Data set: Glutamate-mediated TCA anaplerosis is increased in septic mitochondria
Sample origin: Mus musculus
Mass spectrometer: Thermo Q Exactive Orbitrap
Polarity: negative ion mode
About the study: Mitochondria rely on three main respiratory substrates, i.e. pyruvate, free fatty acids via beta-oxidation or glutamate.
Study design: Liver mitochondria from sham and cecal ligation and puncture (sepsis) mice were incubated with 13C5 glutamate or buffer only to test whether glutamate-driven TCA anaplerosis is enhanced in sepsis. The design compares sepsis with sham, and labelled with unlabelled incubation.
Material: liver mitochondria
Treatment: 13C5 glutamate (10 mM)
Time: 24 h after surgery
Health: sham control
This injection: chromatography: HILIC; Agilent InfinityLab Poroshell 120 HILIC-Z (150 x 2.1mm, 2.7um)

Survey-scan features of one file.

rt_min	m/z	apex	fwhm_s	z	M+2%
9.61	326.964	3.7e5	12	-	-
9.61	188.963	2.0e5	14	-	-
9.62	168.944	5.4e5	17	-	-
9.63	237.015	2.2e6	19	-	-
9.63	274.992	1.0e6	18	1	-
9.63	296.974	1.0e6	19	-	-
9.63	214.971	3.0e5	19	-	-
9.63	285.038	2.5e5	16	-	-
9.64	319.018	4.9e5	19	-	-
9.64	111.989	2.1e5	15	-	-
9.65	127.015	2.5e6	35	-	-
9.65	378.978	2.3e5	22	-	-
9.71	288.121	4.0e5	11	1	-
9.79	401.131	2.0e6	128	1	3
9.82	119.035	9.5e5	23	-	-
9.82	126.031	2.9e5	327	-	-
9.82	217.084	2.5e5	11	-	-
9.84	341.110	4.5e6	128	-	-
9.84	483.135	7.2e5	120	-	-
9.85	279.085	9.5e5	16	-	-
9.90	311.108	4.6e5	17	1	-
9.94	278.163	2.9e5	8	-	-
9.96	127.015	2.2e6	11	-	-
9.96	119.035	7.7e5	4	-	-
9.96	164.003	7.6e5	9	-	-
9.97	151.063	4.3e6	5	-	-
9.97	273.146	1.2e6	9	1	-
9.97	304.131	1.1e6	8	1	-
9.97	150.056	3.3e5	445	-	-
9.97	163.004	2.4e5	26	-	-
9.98	162.020	6.3e5	260	1	-
9.98	174.020	2.3e5	247	-	-
9.98	119.025	2.2e5	280	-	-
10.02	274.121	1.2e6	17	1	-
10.05	188.018	2.0e6	17	1	-
10.05	119.035	8.1e5	6	-	-
10.05	225.995	1.9e5	14	-	-
10.06	146.966	1.3e6	8	-	-
10.06	236.041	2.4e5	15	-	-
10.07	404.106	5.3e5	15	1	-
10.08	119.947	2.7e5	18	-	-
10.08	151.063	4.2e6	4	-	-
10.08	143.992	1.9e6	15	1	-
10.08	88.041	1.9e5	11	-	-
10.09	130.051	8.8e5	14	1	-
10.09	119.035	7.5e5	6	-	-
10.10	279.136	2.5e5	13	1	-
10.14	349.100	1.9e5	13	-	-
10.15	151.063	4.4e6	4	-	-
10.15	245.115	3.6e6	12	1	-
10.15	267.097	1.3e6	11	1	-
10.19	119.035	7.4e5	3	-	-
10.20	151.063	4.5e6	9	-	-
10.20	173.045	1.6e6	139	-	-
10.20	233.066	4.6e5	91	-	-
10.22	116.072	5.1e5	12	-	-
10.23	253.081	2.0e6	10	1	-
10.23	231.099	2.0e6	11	1	-
10.23	213.089	1.1e6	10	1	-
10.23	306.147	6.3e5	11	-	-
10.23	335.085	3.6e5	10	-	-
10.25	305.019	2.8e5	7	-	-
10.28	445.158	4.2e5	92	-	-
10.28	187.109	3.7e5	154	-	-
10.29	119.035	8.1e5	13	-	-
10.30	662.103	3.9e5	8	1	-
10.32	255.048	6.0e5	127	-	-
10.32	300.194	2.4e5	10	1	-
10.33	106.070	4.6e5	140	-	-
10.37	115.040	9.0e5	125	-	-
10.39	263.071	2.3e6	13	1	5
10.39	316.152	2.2e5	11	-	-
10.40	294.155	4.5e5	20	-	-
10.41	259.023	2.9e5	18	-	-
10.41	330.168	2.5e5	11	-	-
10.41	375.155	2.5e5	18	-	-
10.41	277.093	2.4e5	72	-	-
10.42	286.178	4.1e5	25	-	-
10.42	143.021	2.4e5	270	-	-
10.45	357.179	5.3e5	9	1	-
10.45	393.156	3.6e5	8	1	28
10.45	185.031	2.0e5	70	-	-
10.46	293.152	2.9e6	20	-	-
10.48	442.269	4.0e5	12	1	-
10.48	502.290	2.5e5	10	1	-
10.49	151.063	4.0e6	2	-	-
10.51	159.103	2.4e6	307	-	-
10.51	127.015	2.3e6	118	-	-
10.51	75.009	2.0e6	394	1	-
10.51	277.123	1.3e6	9	1	5
10.51	119.035	8.6e5	6	-	-
10.51	87.009	7.8e5	241	-	-
10.51	201.089	7.1e5	8	1	-
10.51	160.999	5.0e5	75	-	-
10.51	313.100	3.7e5	6	-	-
10.53	295.094	1.5e6	14	1	-
10.53	343.131	8.0e5	15	1	-
10.53	331.142	5.0e5	13	1	-
10.53	349.050	4.2e5	74	-	-
10.55	164.072	2.3e5	83	-	-
10.59	151.063	4.1e6	8	-	-
10.59	119.035	7.4e5	5	-	-
10.61	290.115	8.2e5	15	1	-
10.61	311.108	5.4e5	15	1	-
10.66	183.028	4.0e5	70	-	-
10.66	227.054	2.4e5	45	-	-
10.66	625.161	2.3e5	9	1	-
10.69	334.178	3.0e5	28	-	-
10.70	201.125	3.6e5	13	-	-
10.70	302.137	2.1e5	13	-	-
10.72	327.118	3.0e5	14	-	-
10.72	309.110	2.5e5	8	1	-
10.73	314.209	5.4e5	11	1	-
10.75	267.047	1.1e6	114	-	-
10.76	229.070	3.2e6	42	1	-
10.76	119.035	7.3e5	12	-	-
10.76	105.044	2.3e5	44	-	-
10.77	311.073	2.7e5	50	-	-
10.82	277.087	2.5e6	15	1	4
10.82	282.104	1.2e6	15	1	5
10.89	345.016	2.1e5	70	-	-
10.91	223.021	2.5e6	270	-	-
10.91	294.155	1.0e6	15	1	-
10.91	263.013	2.9e5	200	-	-
10.92	119.035	5.6e5	4	-	-
10.93	375.155	5.3e5	13	1	-
10.93	323.126	2.3e5	10	1	-
10.97	323.029	2.2e6	12	1	-
10.99	330.204	2.7e5	19	-	-
11.00	126.905	2.2e6	25	-	-
11.00	300.194	3.2e5	20	-	-
11.03	331.092	2.8e5	15	1	-
11.04	309.110	3.0e6	14	1	-
11.04	314.127	5.0e5	14	-	-
11.04	391.113	2.6e5	15	1	-
11.05	119.035	6.9e5	5	-	-
11.05	113.025	2.7e5	493	-	-
11.10	229.070	2.0e6	43	1	-
11.10	355.186	3.2e5	16	-	-
11.13	311.160	1.6e6	20	-	-
11.13	185.166	4.9e5	18	-	-
11.14	296.185	4.4e5	81	-	-
11.15	393.163	2.7e5	19	-	-
11.16	230.177	5.4e5	80	-	-
11.16	312.163	2.3e5	18	-	-
11.17	299.069	4.9e5	13	-	-
11.18	263.071	1.1e6	11	1	5
11.18	201.125	3.8e5	14	-	-
11.19	245.061	8.0e5	12	1	5
11.19	327.118	3.3e5	14	1	-
11.20	117.056	2.1e6	42	-	-
11.20	285.053	6.9e5	11	1	-
11.20	199.059	4.2e5	48	-	-
11.23	126.905	3.7e6	12	-	-
11.23	130.088	2.8e5	25	-	-
11.26	264.147	2.1e6	14	-	-
11.26	337.045	5.3e5	8	1	-
11.26	281.113	4.8e5	14	-	-
11.26	270.168	2.5e5	14	-	-
11.29	119.035	6.7e5	11	-	-
11.29	304.131	3.3e5	17	1	-
11.30	362.052	4.9e5	9	1	-
11.30	341.134	2.1e5	14	-	-
11.34	261.129	2.6e6	21	1	-
11.34	105.044	2.6e5	56	-	-
11.39	260.072	2.2e5	9	-	-
11.40	219.045	3.4e5	12	-	-
11.44	116.929	1.6e6	35	-	-
11.44	87.045	4.4e6	28	-	-
11.44	151.063	1.9e6	5	-	-
11.45	277.084	3.7e5	8	1	-
11.46	295.094	1.1e6	11	1	-
11.47	212.076	3.3e6	34	-	-
11.47	309.110	2.3e6	14	1	-
11.47	119.035	4.4e5	2	-	-
11.48	317.076	2.9e5	9	1	-
11.49	331.092	4.3e5	12	1	-
11.51	87.045	3.8e6	3	-	-
11.53	119.035	4.7e5	4	-	-
11.54	151.063	1.6e6	7	-	-
11.55	172.958	1.9e5	183	-	-
11.57	212.076	3.5e6	8	-	-
11.58	126.905	4.4e6	8	-	-
11.59	116.929	2.1e6	9	-	-
11.59	115.921	2.1e6	24	-	-
11.59	121.030	1.6e6	321	-	-
11.59	110.976	1.3e6	141	-	-
11.59	119.035	5.6e5	5	-	-
11.59	234.135	3.9e5	95	-	-
11.61	259.131	4.0e6	3	-	-
11.64	126.905	4.0e6	6	-	-
11.66	201.026	1.0e6	113	-	-
11.66	317.126	2.1e5	15	1	-
11.68	119.035	4.6e5	3	-	-
11.70	264.147	3.4e6	14	1	-
11.70	281.113	7.6e5	13	1	-
11.70	286.129	2.9e5	14	-	-
11.70	370.199	2.5e5	9	-	-
11.70	363.116	2.1e5	13	-	-
11.71	126.905	3.4e6	2	-	-
11.71	213.039	9.9e5	13	1	-
11.71	215.141	2.2e5	15	-	-
11.72	99.009	1.5e6	14	-	-
11.72	131.035	8.7e5	15	1	-
11.72	215.185	8.3e5	96	-	-
11.76	126.905	3.8e6	5	-	-
11.76	341.134	3.3e5	13	-	-
11.77	261.129	2.3e6	17	-	-
11.77	151.063	1.2e6	9	-	-
11.77	119.035	4.6e5	8	-	-
11.80	273.110	5.8e5	9	1	-
11.86	212.076	4.6e6	19	-	-
11.86	116.929	3.4e6	22	-	-
11.87	115.921	3.4e6	15	-	-
11.87	117.056	2.7e6	54	-	-
11.87	100.934	7.6e5	19	-	-
11.87	99.926	7.5e5	22	-	-
11.87	130.944	7.3e5	16	-	-
11.87	119.035	4.5e5	5	-	-
11.87	280.160	4.4e5	63	-	-
11.89	116.921	4.1e5	16	-	-
11.93	151.063	1.0e6	4	-	-
11.93	199.059	4.7e5	48	-	-
11.93	119.035	4.0e5	8	-	-
11.98	185.044	3.0e6	24	-	-
11.98	126.905	2.6e6	7	-	-
11.98	121.030	2.0e6	42	-	-
11.98	151.063	1.0e6	4	-	-
11.98	200.166	3.1e5	140	-	-
12.04	212.076	4.2e6	7	-	-
12.04	137.025	2.9e5	256	-	-
12.07	126.905	1.9e6	18	-	-
12.08	119.035	4.4e5	3	-	-
12.11	218.104	1.0e6	11	-	-
12.11	119.035	3.7e5	2	-	-
12.14	127.015	1.4e6	286	-	-
12.14	96.976	4.1e5	135	-	-
12.16	119.035	4.5e5	9	-	-
12.17	129.056	1.2e6	14	1	-
12.23	115.921	3.7e6	2	-	-
12.25	212.076	4.7e6	12	-	-
12.27	115.921	4.7e6	5	-	-
12.27	352.159	3.6e5	34	-	-
12.28	116.929	4.1e6	8	-	-
12.28	151.063	6.2e5	4	-	-
12.30	100.934	1.0e6	34	-	-
12.31	99.926	1.0e6	32	-	-
12.31	428.060	7.0e5	11	1	-
12.31	113.926	2.4e5	31	-	-
12.31	114.934	2.1e5	30	-	-
12.32	115.921	4.7e6	4	-	-
12.32	212.076	4.6e6	5	-	-
12.32	693.119	2.5e5	6	1	-
12.34	360.072	6.8e5	7	1	-
12.34	300.194	2.6e5	20	-	-
12.35	130.944	1.1e6	32	-	-
12.35	116.921	5.8e5	32	-	-
12.35	119.035	3.7e5	6	-	-
12.35	132.924	2.5e5	30	-	-
12.36	116.929	4.0e6	6	-	-
12.38	212.076	4.8e6	3	-	-
12.38	115.921	4.2e6	2	-	-
12.42	116.929	4.0e6	2	-	-
12.42	214.182	3.5e6	7	-	-
12.42	117.929	5.0e5	30	-	-
12.42	99.045	4.7e5	33	-	-
12.43	115.921	4.6e6	7	-	-
12.47	101.025	2.0e6	279	-	-
12.47	159.103	1.5e6	88	-	-
12.47	114.093	6.2e5	67	1	-
12.47	98.949	4.2e5	7	-	-
12.47	119.035	3.8e5	8	-	-
12.47	94.981	2.9e5	205	-	-
12.50	151.063	5.2e5	2	-	-
12.53	122.061	2.7e5	244	-	-
12.57	218.140	1.3e6	207	-	-
12.59	115.921	2.9e6	7	-	-
12.60	119.035	3.7e5	8	-	-
12.61	98.972	3.8e5	95	-	-
12.64	233.061	3.7e5	11	1	-
12.71	119.035	3.3e5	4	-	-
12.72	280.160	5.7e5	36	-	-
12.72	255.090	2.6e5	7	1	-
12.73	267.097	3.6e5	9	-	-
12.74	245.115	5.6e5	9	1	-
12.74	151.063	4.6e5	4	-	-
12.74	227.104	2.1e5	9	-	-
12.74	281.113	1.9e5	9	-	-
12.75	259.131	7.0e5	10	1	-
12.76	415.221	2.4e5	9	1	-
12.86	151.063	4.5e5	8	-	-
12.87	119.035	3.7e5	10	-	-
12.92	158.119	7.9e5	183	-	-
12.92	119.035	3.4e5	5	-	-
12.94	138.056	1.8e6	10	1	-
12.94	203.050	2.7e5	9	-	-
12.97	151.063	4.0e5	5	-	-
12.98	433.258	3.3e5	19	-	-
13.00	173.082	4.1e5	12	-	-
13.01	164.047	3.6e5	14	-	-
13.05	151.063	3.9e5	11	-	-
13.07	330.204	3.5e5	16	1	-
13.10	326.209	2.4e5	11	-	-
13.11	241.120	7.3e5	5	-	-
13.11	119.035	3.2e5	9	-	-
13.13	349.100	5.0e5	11	-	-
13.14	245.115	3.6e6	10	1	-
13.14	227.104	3.1e6	10	1	-
13.14	267.097	2.8e6	10	1	-
13.14	113.036	2.0e5	10	-	-
13.15	130.088	1.1e6	11	1	-
13.15	363.116	9.4e5	11	1	-
13.15	241.120	8.3e5	5	1	-
13.15	183.114	2.8e5	8	-	-
13.15	119.035	2.7e5	2	-	-
13.22	143.072	2.9e5	281	-	-
13.22	89.050	2.1e5	45	-	-
13.24	151.063	3.5e5	10	-	-
13.28	251.052	2.8e5	38	-	-
13.29	181.010	5.2e5	124	-	-
13.33	246.982	3.2e5	134	-	-
13.34	169.049	1.8e6	42	1	-
13.34	94.030	1.3e6	283	-	-
13.34	228.197	8.1e5	46	-	-
13.34	108.996	1.9e5	103	-	-
13.39	113.022	7.6e5	108	-	-
13.39	99.007	2.9e5	100	-	-
13.39	277.087	2.4e5	11	1	-
13.40	119.035	3.4e5	5	-	-
13.42	273.146	1.6e6	9	1	-
13.42	154.088	6.7e5	80	-	-
13.42	355.149	2.0e5	9	1	-
13.43	151.063	4.2e5	10	-	-
13.45	329.087	2.2e5	8	-	-
13.46	117.020	2.5e6	5	1	-
13.46	307.105	1.1e6	8	-	-
13.47	96.960	1.2e6	52	-	-
13.47	76.040	3.4e5	10	-	-
13.47	120.030	2.8e5	5	-	-
13.47	119.035	2.8e5	7	-	-
13.48	270.104	5.3e5	9	-	-
13.49	445.083	4.9e5	6	1	-
13.49	284.119	4.1e5	9	-	-
13.50	709.229	2.4e5	6	1	-
13.51	121.033	4.5e6	7	-	-
13.51	423.101	3.5e6	12	1	-
13.51	167.070	5.5e5	2	-	-
13.51	687.247	3.5e5	6	1	-
13.52	117.020	2.4e6	12	-	-
13.52	94.030	8.7e5	3	-	-
13.53	401.108	2.8e5	4	-	-
13.54	825.222	4.7e5	10	1	-
13.54	114.056	2.7e5	3	-	-
13.55	89.025	1.0e6	5	-	-
13.55	134.047	6.8e5	3	-	-
13.56	101.025	9.6e5	17	-	-
13.56	154.088	6.1e5	54	-	-
13.56	401.132	2.0e5	10	-	-
13.60	112.986	1.5e6	13	-	-
13.60	96.960	1.5e6	5	-	-
13.60	145.087	1.3e6	23	-	-
13.60	122.025	1.0e6	5	-	-
13.60	119.035	3.4e5	9	-	-
13.61	261.073	2.4e6	5	-	-
13.61	379.122	1.9e6	13	-	-
13.61	403.123	7.5e5	23	-	-
13.62	94.030	9.4e5	5	-	-
13.62	417.093	7.7e5	23	-	-
13.62	357.128	2.3e5	9	-	-
13.63	141.017	4.3e6	5	-	-
13.63	96.960	1.4e6	3	-	-
13.64	122.025	1.1e6	6	-	-
13.65	803.240	1.3e6	21	1	10
13.65	376.993	2.5e5	11	-	-
13.66	261.073	2.8e6	12	-	-
13.66	379.119	9.7e5	16	-	-
13.66	121.030	9.5e5	5	-	-
13.66	114.056	3.7e5	5	-	-
13.66	307.131	2.2e5	16	1	-
13.67	88.049	1.2e6	20	-	-
13.67	94.030	9.0e5	7	-	-
13.67	379.164	4.5e5	7	-	-
13.68	335.147	2.3e6	13	-	-
13.68	782.262	6.9e5	13	1	-
13.68	229.047	2.2e5	13	-	-
13.69	275.126	1.1e6	12	1	-
13.69	361.126	6.6e5	10	1	-
13.70	94.786	9.6e5	10	-	-
13.70	231.136	7.5e5	9	1	-
13.70	289.141	4.6e5	14	1	-
13.70	376.994	3.3e5	7	-	-
13.70	202.109	2.3e5	12	-	-
13.70	277.141	2.0e5	13	-	-
13.71	781.259	2.2e6	15	-	-
13.71	759.277	1.2e6	6	1	8
13.71	89.025	1.1e6	5	1	-
13.71	291.157	7.4e5	13	1	-
13.71	246.099	3.3e5	9	-	-
13.71	381.298	3.2e5	9	-	-
13.71	119.035	2.7e5	6	-	-
